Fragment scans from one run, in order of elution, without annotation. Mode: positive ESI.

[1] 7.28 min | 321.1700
s [>30%]:
243.138, 257.155, 261.149, 275.165, 303.160, 321.169
m [10-30%]:
119.086, 133.101, 157.101, 159.117, 187.112, 201.091, 215.144, 285.149

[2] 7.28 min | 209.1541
s [>30%]:
123.081, 151.112
m [10-30%]:
93.070, 99.044, 107.086, 121.101, 131.086, 133.101, 135.044, 135.081, 136.048, 149.096, 173.133, 209.155

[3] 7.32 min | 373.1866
s [>30%]:
111.044, 129.055, 187.097
m [10-30%]:
83.049, 101.060, 169.086, 227.128, 373.188
w [<10%]:
147.065

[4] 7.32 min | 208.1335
s [>30%]:
84.960, 135.044, 208.134
m [10-30%]:
143.997
w [<10%]:
100.076, 102.970, 120.981, 125.986

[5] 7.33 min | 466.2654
s [>30%]:
111.044, 187.097, 245.139, 431.228
m [10-30%]:
101.060, 129.055, 169.086, 227.128, 373.187
w [<10%]:
83.049

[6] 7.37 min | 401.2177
s [>30%]:
223.133, 251.128
m [10-30%]:
167.071
w [<10%]:
123.044, 125.060, 141.055, 295.154

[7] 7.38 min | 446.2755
s [>30%]:
223.134, 251.128
m [10-30%]:
295.154
w [<10%]:
125.060, 141.055, 167.071, 383.208, 401.219

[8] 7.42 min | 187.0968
s [>30%]:
101.060, 111.044, 129.055, 187.097
m [10-30%]:
83.049, 88.022, 147.066
w [<10%]:
83.086, 85.029, 95.086, 141.091, 169.086

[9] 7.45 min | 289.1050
s [>30%]:
289.106
m [10-30%]:
95.086, 133.102, 145.101, 161.097, 169.102, 171.117, 183.117, 221.154, 229.122, 243.139, 271.099, 271.132, 271.170

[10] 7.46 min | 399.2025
s [>30%]:
205.123, 249.112
m [10-30%]:
203.107, 207.102
w [<10%]:
89.023, 293.138, 381.191

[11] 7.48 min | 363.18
s [>30%]:
299.165, 345.171, 363.180
m [10-30%]:
109.065, 133.101, 145.102, 157.101, 159.117, 171.117, 257.155, 271.168, 285.149, 317.176, 327.160

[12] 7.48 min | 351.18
s [>30%]:
145.102, 157.101, 213.128, 227.143, 231.138, 245.154, 255.138, 273.149, 287.165, 315.159, 333.170, 351.179
m [10-30%]:
185.133, 305.175

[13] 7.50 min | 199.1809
s [>30%]:
100.076, 199.181
m [10-30%]:
83.086
w [<10%]:
117.102

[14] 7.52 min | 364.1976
s [>30%]:
187.097, 201.112
m [10-30%]:
111.044, 129.055
w [<10%]:
101.060, 115.076, 143.071, 161.081

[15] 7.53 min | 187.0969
s [>30%]:
101.060, 111.044, 129.055, 187.097
m [10-30%]:
83.049, 88.022, 147.066
w [<10%]:
95.086, 109.101, 141.091, 169.087

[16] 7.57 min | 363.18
s [>30%]:
281.093, 313.116, 345.171, 363.180
m [10-30%]:
171.118, 225.128, 243.139, 253.097, 257.154, 271.170, 285.149, 299.164, 317.175, 327.159

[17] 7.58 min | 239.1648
s [>30%]:
105.034, 137.096, 149.060, 163.076, 183.102, 193.159, 211.170, 239.165
m [10-30%]:
109.101, 117.055, 119.086, 163.112, 179.107, 197.118

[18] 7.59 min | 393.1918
s [>30%]:
393.190
m [10-30%]:
119.086, 145.102, 183.117, 255.139, 269.155, 297.149, 315.160, 329.175, 343.155, 347.188, 357.170, 361.166, 375.181

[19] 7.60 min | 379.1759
s [>30%]:
379.174
m [10-30%]:
93.070, 133.101, 157.101, 171.117, 213.128, 255.139, 301.144, 301.180, 315.159, 343.154, 347.149, 361.164, 361.198

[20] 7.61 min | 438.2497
s [>30%]:
89.060, 133.086, 288.160, 420.240, 438.249
m [10-30%]:
114.055, 206.118, 260.165, 343.154, 357.171, 389.158, 403.167, 403.223, 421.181

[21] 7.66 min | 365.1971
s [>30%]:
135.081, 159.117, 283.170, 301.180, 329.175, 347.186, 365.196
m [10-30%]:
145.102, 171.117, 213.127, 273.149, 287.129, 287.159, 315.159

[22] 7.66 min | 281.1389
s [>30%]:
189.091, 203.107, 249.113, 263.129, 281.139
m [10-30%]:
111.044, 119.086, 129.055, 133.102, 147.081, 161.097, 175.112, 221.117, 263.164

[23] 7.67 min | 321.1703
s [>30%]:
303.160, 321.169
m [10-30%]:
109.065, 119.086, 133.101, 159.117, 173.097, 201.128, 243.138, 257.154, 261.149, 275.165, 289.144, 303.196

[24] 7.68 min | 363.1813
s [>30%]:
345.170, 363.180
m [10-30%]:
107.086, 109.065, 119.086, 145.102, 157.101, 239.144, 243.139, 285.149, 299.164, 303.160, 317.176, 327.160

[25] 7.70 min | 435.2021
s [>30%]:
435.204
m [10-30%]:
105.070, 107.086, 109.065, 119.086, 131.086, 133.101, 145.101, 157.102, 339.160, 357.171, 403.175, 417.186
w [<10%]:
311.165

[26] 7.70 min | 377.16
s [>30%]:
377.158
m [10-30%]:
105.071, 107.086, 119.086, 131.086, 157.102, 183.117, 187.112, 225.129, 271.170, 299.165, 341.175, 345.171, 359.187

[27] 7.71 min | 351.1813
s [>30%]:
119.086, 145.101, 159.117, 185.134, 227.144, 273.149, 287.164, 305.176, 315.160, 333.171, 333.207, 351.180
m [10-30%]:
133.101, 187.112

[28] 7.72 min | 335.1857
s [>30%]:
95.086, 145.102, 153.139, 159.117, 183.117, 257.155, 271.170, 289.181, 317.176, 335.185
m [10-30%]:
107.086, 157.101, 173.096, 243.140

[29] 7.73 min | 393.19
s [>30%]:
100.112, 393.190
m [10-30%]:
93.070, 95.086, 107.086, 121.102, 145.101, 171.117, 269.155, 297.149, 315.160, 358.220, 361.165, 375.181

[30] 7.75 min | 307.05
s [>30%]:
101.060, 111.044, 120.965, 129.055, 187.112, 201.128, 215.143, 229.123, 247.133, 257.154, 275.128, 289.144, 289.180, 307.054

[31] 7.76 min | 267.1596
s [>30%]:
97.065, 107.086, 119.086, 175.112, 189.128, 193.123, 207.102, 207.138, 217.123, 221.118, 235.134, 249.112, 249.149, 267.159

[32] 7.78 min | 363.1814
s [>30%]:
345.170, 363.180
m [10-30%]:
119.085, 133.101, 157.102, 171.117, 197.133, 225.127, 243.138, 257.155, 271.169, 285.149, 299.165, 317.176

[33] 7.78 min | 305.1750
s [>30%]:
259.169, 287.165, 305.174
m [10-30%]:
119.086, 145.101, 157.102, 159.117, 163.075, 171.117, 185.097, 185.133, 199.113, 245.117, 245.154

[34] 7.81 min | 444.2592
s [>30%]:
221.118, 249.113
m [10-30%]:
252.158, 253.161
w [<10%]:
399.203

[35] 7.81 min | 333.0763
s [>30%]:
333.076
w [<10%]:
81.070, 93.070, 116.974, 118.971, 157.101, 159.118, 213.127, 240.959, 255.139, 287.165, 309.980, 315.159, 315.196

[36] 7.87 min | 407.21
s [>30%]:
389.198, 407.207
m [10-30%]:
107.086, 109.065, 119.086, 133.101, 135.080, 157.102, 159.118, 283.170, 311.165, 329.176, 371.186, 375.182

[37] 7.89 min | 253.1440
s [>30%]:
85.065, 113.060, 141.055, 197.081, 207.138, 221.118, 253.144
m [10-30%]:
107.086, 109.065, 127.076, 159.117, 175.112, 179.071, 209.154

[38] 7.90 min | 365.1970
s [>30%]:
107.086, 109.065, 119.086, 137.096, 159.117, 171.117, 255.139, 269.154, 273.150, 287.165, 301.180, 329.176, 347.186, 365.196

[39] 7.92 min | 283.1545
s [>30%]:
107.086, 125.096, 139.076, 223.134, 251.129
m [10-30%]:
83.086, 85.029, 125.060, 141.055, 145.102, 149.060, 165.091, 181.123, 205.123

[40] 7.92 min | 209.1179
s [>30%]:
109.065, 153.055, 209.118
m [10-30%]:
163.112
w [<10%]:
149.097, 191.107

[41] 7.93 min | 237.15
s [>30%]:
237.148
m [10-30%]:
93.070, 95.049, 109.065, 121.065, 145.102, 159.117, 163.076, 163.112, 177.128, 205.123, 219.139
w [<10%]:
133.101, 149.097

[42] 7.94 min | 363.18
s [>30%]:
345.170, 363.179
m [10-30%]:
133.102, 157.102, 171.117, 173.097, 239.145, 243.139, 257.155, 285.149, 299.165, 317.175, 327.160, 331.155

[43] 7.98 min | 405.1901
s [>30%]:
405.189
w [<10%]:
105.070, 107.086, 119.086, 133.101, 147.081, 147.117, 173.097, 281.154, 327.160, 345.171, 373.165, 387.175, 387.218

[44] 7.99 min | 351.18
s [>30%]:
107.086, 119.086, 161.097, 183.102, 184.106, 185.133, 245.154, 255.138, 273.149, 287.165, 319.154, 333.170, 333.208, 351.180

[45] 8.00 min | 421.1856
s [>30%]:
421.181
m [10-30%]:
93.070, 95.086, 107.086, 119.086, 133.101, 135.081, 157.101, 187.127
w [<10%]:
105.070, 109.065, 389.159, 403.172, 403.211

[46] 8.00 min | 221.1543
s [>30%]:
105.070, 113.060, 119.086, 133.101, 147.117, 161.060, 161.097, 161.133, 165.092, 175.149, 193.159, 221.154
m [10-30%]:
147.081, 203.144

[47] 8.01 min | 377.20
s [>30%]:
359.187, 377.196
m [10-30%]:
107.086, 119.086, 121.101, 133.101, 157.101, 159.118, 211.113, 299.165, 313.180, 327.160, 341.175, 345.171

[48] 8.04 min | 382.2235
s [>30%]:
347.186, 365.197
m [10-30%]:
273.186, 291.196, 301.180, 319.191
w [<10%]:
125.060, 139.076, 147.117, 161.133, 195.138, 217.123, 255.175, 283.170

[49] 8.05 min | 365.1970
s [>30%]:
273.185, 301.180, 319.191, 347.186, 365.196
m [10-30%]:
81.070, 109.065, 125.060, 139.076, 147.117, 217.123, 283.169, 291.195, 329.176

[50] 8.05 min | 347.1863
s [>30%]:
347.185
m [10-30%]:
81.070, 95.086, 145.101, 147.117, 157.102, 171.118, 269.155, 283.170, 287.165, 291.123, 301.181, 311.165, 329.175

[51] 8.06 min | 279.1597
s [>30%]:
107.086, 109.065, 133.102, 145.102, 149.024, 159.117, 173.097, 179.107, 187.112, 201.128, 219.138, 233.155, 261.149, 279.159

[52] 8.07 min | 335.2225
s [>30%]:
95.086, 159.117, 173.133, 205.123, 219.139, 243.138, 299.201, 305.211, 317.175, 317.212, 335.223
m [10-30%]:
119.086, 171.117, 217.123

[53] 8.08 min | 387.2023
s [>30%]:
111.044, 129.055, 201.113
m [10-30%]:
83.049, 115.076, 143.071, 161.081, 169.086, 227.128, 387.204
w [<10%]:
97.065

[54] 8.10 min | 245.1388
s [>30%]:
101.060, 111.044, 129.055, 245.139
m [10-30%]:
83.049, 147.066, 169.086, 187.097
w [<10%]:
95.086, 123.081, 141.091

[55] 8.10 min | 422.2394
s [>30%]:
111.044, 201.113, 245.139
m [10-30%]:
143.071, 169.086, 187.097, 387.202
w [<10%]:
83.049, 101.060, 115.076, 129.055

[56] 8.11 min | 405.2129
s [>30%]:
111.044, 201.113, 245.139
m [10-30%]:
115.076, 129.055, 143.071, 169.086, 187.097
w [<10%]:
83.049, 101.060, 161.081, 227.128, 387.203

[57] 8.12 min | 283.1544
s [>30%]:
205.123, 233.118, 251.128
m [10-30%]:
153.055
w [<10%]:
125.060, 135.044, 149.060, 167.071, 177.128, 181.086, 189.128, 207.138, 227.092, 283.154

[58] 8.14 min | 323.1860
s [>30%]:
88.022, 95.086, 107.086, 119.086, 121.102, 145.102, 217.123, 231.139, 245.117, 245.154, 273.149, 287.165, 305.175, 323.184

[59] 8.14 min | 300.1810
s [>30%]:
205.123, 237.149, 251.128
m [10-30%]:
159.117, 161.133, 165.091, 177.128, 189.128, 207.138, 283.154
w [<10%]:
187.112, 191.107, 233.118, 269.139

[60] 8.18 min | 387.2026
s [>30%]:
111.044, 129.055, 201.113
m [10-30%]:
83.049, 115.076, 143.071, 161.081, 169.086, 227.128, 387.203
w [<10%]:
97.065

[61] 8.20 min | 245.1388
s [>30%]:
101.060, 111.044, 129.055, 187.097, 245.138
m [10-30%]:
83.049, 147.065, 169.086
w [<10%]:
85.029, 95.086, 123.081, 125.096, 141.091

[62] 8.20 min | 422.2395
s [>30%]:
111.044, 201.113, 245.139
m [10-30%]:
143.071, 187.097, 387.202
w [<10%]:
83.049, 101.060, 115.076, 129.055, 169.086

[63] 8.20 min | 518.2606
s [>30%]:
223.134, 251.128
m [10-30%]:
141.055, 295.155
w [<10%]:
125.060, 145.050, 167.071

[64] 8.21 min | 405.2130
s [>30%]:
111.044, 201.113, 245.139
m [10-30%]:
115.076, 129.055, 143.071, 169.087, 187.097, 387.205
w [<10%]:
83.049, 101.060, 161.081, 227.128

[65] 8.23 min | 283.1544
s [>30%]:
139.076, 223.133, 251.128
m [10-30%]:
99.044, 111.081, 121.101, 123.044, 141.055, 163.112, 167.071, 187.112, 205.123, 233.118, 253.144

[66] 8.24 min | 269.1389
s [>30%]:
111.081, 139.076
m [10-30%]:
109.065, 121.102, 149.097, 163.112, 177.092, 187.112, 205.123, 233.118, 251.128
w [<10%]:
145.102, 181.123, 191.107

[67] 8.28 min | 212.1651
s [>30%]:
83.086, 149.133, 166.159, 212.165
m [10-30%]:
81.070, 88.953, 93.070, 95.086, 97.065, 107.086, 121.101, 135.117, 167.143, 184.170

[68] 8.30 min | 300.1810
s [>30%]:
121.065, 181.086, 187.112, 205.123, 233.118, 237.149, 251.128, 283.154
m [10-30%]:
149.060, 151.112, 159.118, 177.127, 269.138
w [<10%]:
189.127

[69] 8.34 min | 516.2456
s [>30%]:
205.123, 249.113
m [10-30%]:
145.050, 203.107, 207.102, 293.139, 381.192, 499.218
w [<10%]:
89.024, 99.045, 156.103, 337.167, 355.176, 399.204

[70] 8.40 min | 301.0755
s [>30%]:
301.076
w [<10%]:
93.070, 95.086, 107.086, 109.065, 145.102, 157.102, 159.118, 195.118, 199.113, 227.108, 255.139, 283.133, 283.170

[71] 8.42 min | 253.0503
s [>30%]:
88.022, 116.053, 148.025
m [10-30%]:
100.076, 119.994

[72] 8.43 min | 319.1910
s [>30%]:
145.102, 156.094, 301.180, 319.191
m [10-30%]:
119.086, 133.101, 157.102, 159.117, 161.097, 163.112, 171.117, 259.169, 273.186, 283.170

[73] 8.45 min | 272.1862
s [>30%]:
195.138, 255.160
w [<10%]:
109.101, 139.076, 149.133, 151.149

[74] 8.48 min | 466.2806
s [>30%]:
316.191
m [10-30%]:
241.170, 242.173
w [<10%]:
100.076, 288.196

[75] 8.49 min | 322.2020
s [>30%]:
287.165
m [10-30%]:
305.175, 322.203
w [<10%]:
83.049, 119.086, 173.096, 187.112, 189.128, 227.144, 241.160, 269.153

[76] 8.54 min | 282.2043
s [>30%]:
241.170, 282.205
w [<10%]:
221.956, 250.179, 265.144

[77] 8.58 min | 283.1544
s [>30%]:
223.133, 251.128
m [10-30%]:
125.060, 167.071
w [<10%]:
123.044

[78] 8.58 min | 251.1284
s [>30%]:
223.134
m [10-30%]:
123.044, 125.060, 167.071
w [<10%]:
121.065, 149.060, 251.127

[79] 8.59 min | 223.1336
s [>30%]:
121.065, 123.044, 125.060, 167.071, 223.134
m [10-30%]:
149.060, 205.123
w [<10%]:
95.049, 97.065, 107.086, 151.112, 163.112, 177.128, 179.065

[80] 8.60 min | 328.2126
s [>30%]:
223.134, 251.128, 283.154
m [10-30%]:
205.100
w [<10%]:
125.060, 167.071

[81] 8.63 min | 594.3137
s [>30%]:
111.044, 187.097, 245.139, 373.187
m [10-30%]:
101.060, 129.055, 169.086, 559.276
w [<10%]:
83.049, 147.066, 227.128, 431.229

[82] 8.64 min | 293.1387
s [>30%]:
233.118, 261.113, 293.139
m [10-30%]:
219.102, 275.165
w [<10%]:
95.086, 107.086, 131.086, 133.102, 145.101, 159.117, 173.097, 187.112, 215.144

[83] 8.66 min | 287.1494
s [>30%]:
113.060, 172.956
w [<10%]:
269.154

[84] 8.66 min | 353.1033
s [>30%]:
98.097, 239.158, 272.138, 353.103
m [10-30%]:
289.141
w [<10%]:
273.146

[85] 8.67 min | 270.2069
s [>30%]:
175.149, 235.170, 253.180
m [10-30%]:
95.086, 217.159
w [<10%]:
81.070, 107.086, 119.086, 121.101, 133.101, 159.117, 173.133, 189.164, 199.149

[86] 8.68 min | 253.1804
s [>30%]:
175.149, 217.159, 235.170
m [10-30%]:
81.070, 95.086, 107.086, 119.086, 121.101, 133.101, 159.117, 173.133, 179.107, 189.164, 253.182

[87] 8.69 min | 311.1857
s [>30%]:
153.055, 165.092, 225.113, 237.112, 255.123, 311.190
m [10-30%]:
109.065, 119.086, 121.101, 135.045, 163.112, 169.050, 191.107, 193.086

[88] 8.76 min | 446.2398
s [>30%]:
223.134, 251.128
m [10-30%]:
295.154
w [<10%]:
125.060, 141.055, 167.071

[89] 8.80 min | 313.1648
s [>30%]:
87.044, 121.065, 207.102

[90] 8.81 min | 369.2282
s [>30%]:
87.044, 121.065, 177.128, 207.102
m [10-30%]:
163.076, 263.165

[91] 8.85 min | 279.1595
s [>30%]:
159.117, 187.112, 215.107, 219.139, 247.133, 279.159
m [10-30%]:
145.102, 173.097, 201.128, 205.123, 261.149
w [<10%]:
121.065, 219.057, 223.133

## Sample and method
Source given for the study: environmental samples
MS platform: Q Exactive
Preparation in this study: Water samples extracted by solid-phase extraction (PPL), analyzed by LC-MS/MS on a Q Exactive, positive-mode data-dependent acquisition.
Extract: solid-phase extraction (PPL)
Material: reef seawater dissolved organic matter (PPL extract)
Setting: coral reef, Moorea
Dataset: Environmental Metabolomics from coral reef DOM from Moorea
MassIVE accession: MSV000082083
